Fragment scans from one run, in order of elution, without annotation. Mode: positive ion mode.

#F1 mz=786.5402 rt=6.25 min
ProductMz | relative abundance
----- | -----
786.5378 | 100
227.2002 | 9
784.5528 | 8
783.8734 | 7
784.2010 | 4
784.0650 | 4
782.5955 | 4
783.5316 | 3
783.6093 | 3
171.1353 | 3
133.0835 | 2
244.1660 | 2
621.4235 | 2
117.0859 | 2
273.1886 | 2
563.3741 | 2
302.2112 | 1
108.0826 | 1
255.2363 | 1
283.2590 | 1
447.2847 | 1
228.2037 | 1
691.4953 | 1
175.1316 | 1
389.2466 | 1
677.4494 | 1
784.8668 | 1
215.1462 | 1

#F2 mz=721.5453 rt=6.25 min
ProductMz | relative abundance
----- | -----
227.1996 | 100
228.2025 | 18
255.2313 | 12
117.0869 | 12
175.1321 | 9
233.1733 | 9
283.2663 | 8
199.1687 | 7
721.5440 | 7
171.1361 | 6
108.0819 | 4
166.1273 | 4

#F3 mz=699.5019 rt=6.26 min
ProductMz | relative abundance
----- | -----
699.5015 | 100
697.5552 | 1

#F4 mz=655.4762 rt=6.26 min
ProductMz | relative abundance
----- | -----
655.4764 | 100
653.9607 | 4
653.5331 | 3
337.1062 | 3
133.0831 | 2
338.1126 | 2
117.0862 | 1
89.0551 | 1
177.1107 | 1
623.4319 | 1
113.1290 | 1
175.1313 | 1
199.1264 | 1
411.3691 | 1
102.0639 | 1
254.1438 | 1
395.2966 | 1
652.5163 | 1
287.1741 | 1
371.2158 | 1
653.4628 | 1
168.0353 | 1
165.1629 | 1
425.3338 | 1
161.1171 | 1
395.3672 | 1
513.3600 | 1
645.9479 | 1

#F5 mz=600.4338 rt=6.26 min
ProductMz | relative abundance
----- | -----
173.1526 | 100
598.4009 | 95
185.1331 | 93
115.1079 | 71
214.1538 | 69
81.0253 | 54
598.8970 | 47
231.1969 | 45
117.0872 | 32
243.1738 | 30
175.1317 | 29
371.2469 | 24
429.2874 | 22
487.3249 | 21
289.2390 | 21
233.1770 | 18
249.2014 | 17
387.2753 | 17
174.1553 | 17
272.1918 | 15
597.4475 | 15
302.2247 | 12
581.4570 | 12
85.0974 | 12
144.0732 | 12
89.0551 | 11
232.1976 | 11
347.2862 | 11

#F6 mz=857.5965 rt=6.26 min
ProductMz | relative abundance
----- | -----
857.5970 | 100
854.4955 | 7
853.4958 | 6
855.5198 | 3
779.5432 | 2
853.6602 | 2
133.0805 | 1
227.2009 | 1
175.1350 | 1
853.5710 | 1
199.1684 | 1
221.1416 | 1
780.5666 | 1
269.2508 | 1
856.0142 | 1
855.6451 | 1
131.0683 | 1
89.0524 | 1
171.1327 | 1
225.2456 | 1
229.0029 | 1
273.1910 | 1
309.2827 | 1
575.3460 | 1
714.5486 | 1
143.1046 | 1
201.0064 | 1
592.3697 | 1

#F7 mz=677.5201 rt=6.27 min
ProductMz | relative abundance
----- | -----
227.1998 | 100
365.1351 | 22
228.2042 | 21
255.2297 | 10
283.2639 | 7
199.1687 | 7
133.0819 | 6
467.3084 | 6
171.1395 | 6
366.1383 | 6
337.1075 | 6
389.2887 | 5
351.2264 | 5
438.2902 | 5
675.4666 | 4

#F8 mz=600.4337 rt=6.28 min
ProductMz | relative abundance
----- | -----
173.1521 | 100
115.1080 | 55
185.1330 | 54
214.1535 | 48
81.0247 | 43
598.3962 | 43
117.0869 | 28
231.1968 | 24
243.1763 | 23
598.8978 | 22
101.0921 | 17
89.0531 | 15
99.0758 | 13
133.0825 | 12
503.3563 | 11
124.0798 | 11
427.3035 | 10
175.1329 | 10
115.0718 | 9
301.2153 | 9
199.1268 | 9
221.1415 | 9
272.1953 | 9
488.3300 | 8
312.2282 | 8
371.2411 | 8
485.3403 | 8
445.3098 | 8

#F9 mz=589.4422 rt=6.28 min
ProductMz | relative abundance
----- | -----
117.0874 | 100
173.1505 | 48
175.1312 | 38
115.1076 | 26
133.0835 | 24
233.1777 | 23
89.0543 | 23
227.1968 | 17
199.1237 | 13
155.0992 | 12
174.1493 | 11
221.1360 | 10
234.1763 | 9
587.4285 | 9
115.0708 | 8
292.2196 | 7
118.0895 | 7
450.2786 | 7
177.1088 | 7
159.1410 | 7
231.1961 | 6
145.1221 | 6
579.4091 | 6
99.0750 | 6
173.1182 | 6
327.2034 | 6
587.9039 | 6
310.3062 | 5

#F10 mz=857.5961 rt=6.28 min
ProductMz | relative abundance
----- | -----
857.5969 | 100
779.5463 | 2
854.5016 | 2
853.5805 | 2
853.6357 | 2
133.0834 | 1
227.1983 | 1
854.6483 | 1
853.4916 | 1
172.1418 | 1
279.0666 | 1
779.4886 | 1
855.5217 | 1
856.0261 | 1
238.1366 | 1
855.6285 | 1
786.5361 | 1
839.3237 | 1
225.2568 | 1
315.2820 | 1
391.2247 | 1
369.2281 | 1
603.3751 | 1
175.1237 | 1
440.2735 | 1
772.0088 | 1
781.5620 | 1
295.2686 | 1

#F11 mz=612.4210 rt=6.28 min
ProductMz | relative abundance
----- | -----
612.4172 | 100
601.4229 | 5
133.0863 | 5
89.0539 | 5
177.1109 | 5
610.4091 | 4
166.0891 | 4
199.1241 | 4
610.5135 | 3
609.5120 | 3
608.9474 | 3
243.1631 | 3
609.9361 | 3
609.4463 | 2
221.1352 | 2
425.3726 | 2
117.0870 | 2
124.0789 | 2
102.0639 | 2
423.3594 | 2
424.3662 | 1
327.1988 | 1
211.1137 | 1
265.1643 | 1
461.7716 | 1
377.2268 | 1
601.9237 | 1
610.4634 | 1

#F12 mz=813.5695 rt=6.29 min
ProductMz | relative abundance
----- | -----
813.5689 | 100
810.4747 | 6
809.4719 | 6
811.4763 | 3
735.5225 | 2
810.5822 | 2
653.5976 | 1
337.1062 | 1
811.6275 | 1
369.2647 | 1
133.0865 | 1
171.1339 | 1
273.2010 | 1
389.2461 | 1
730.4713 | 1
505.3329 | 1
175.1355 | 1
809.5819 | 1
117.0898 | 1
177.1140 | 1
427.3528 | 1
583.3928 | 1
499.2588 | 1
586.2379 | 1
811.5752 | 1
366.2614 | 1
217.0978 | 1
467.8123 | 1

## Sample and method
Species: Homo sapiens
Acquired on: maXis
Sample: material: skin; clinical group: healthy
Dataset: DrugMetabolism
Keywords: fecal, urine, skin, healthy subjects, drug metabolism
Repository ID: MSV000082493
